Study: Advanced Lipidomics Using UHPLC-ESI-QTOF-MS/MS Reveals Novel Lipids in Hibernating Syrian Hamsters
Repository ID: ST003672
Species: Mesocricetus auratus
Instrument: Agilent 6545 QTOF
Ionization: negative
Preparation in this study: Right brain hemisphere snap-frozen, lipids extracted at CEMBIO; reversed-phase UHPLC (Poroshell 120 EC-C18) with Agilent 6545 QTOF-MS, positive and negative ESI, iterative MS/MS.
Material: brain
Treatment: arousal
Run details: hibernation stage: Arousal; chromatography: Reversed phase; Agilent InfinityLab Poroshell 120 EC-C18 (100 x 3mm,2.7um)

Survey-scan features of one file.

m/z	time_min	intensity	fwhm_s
167.975	8.20	1.2e3	61
713.511	8.20	1.2e3	8
886.518	8.20	9.6e2	9
642.298	8.20	9.5e2	8
516.300	8.20	8.2e2	20
1036.525	8.20	7.4e2	12
910.482	8.21	8.2e2	9
1174.536	8.21	7.7e2	10
757.538	8.21	1.1e3	9
582.278	8.21	1.0e3	9
746.285	8.21	9.6e2	10
455.278	8.21	9.4e2	65
925.596	8.21	7.7e2	12
481.425	8.22	2.8e3	31
737.510	8.22	1.9e3	7
517.297	8.22	1.3e3	44
844.597	8.22	1.0e3	11
828.287	8.22	7.3e2	12
997.012	8.23	1.4e3	117
776.522	8.23	1.3e3	7
118.992	8.23	7.3e2	15
761.539	8.24	2.1e3	8
158.938	8.25	8.6e2	18
521.274	8.28	1.7e3	77
470.277	8.29	3.1e3	71
608.525	8.29	2.0e3	8
611.499	8.29	7.5e2	8
147.004	8.30	1.7e3	35
551.012	8.30	8.6e2	15
102.974	8.30	8.7e2	33
511.016	8.31	2.2e3	18
387.025	8.32	2.8e3	62
146.968	8.32	1.2e3	44
182.970	8.32	9.4e2	14
837.548	8.34	4.1e3	8
429.013	8.34	1.1e3	20
675.021	8.34	9.8e2	13
886.579	8.34	9.7e2	3
306.995	8.34	9.1e2	10
593.019	8.35	1.6e3	48
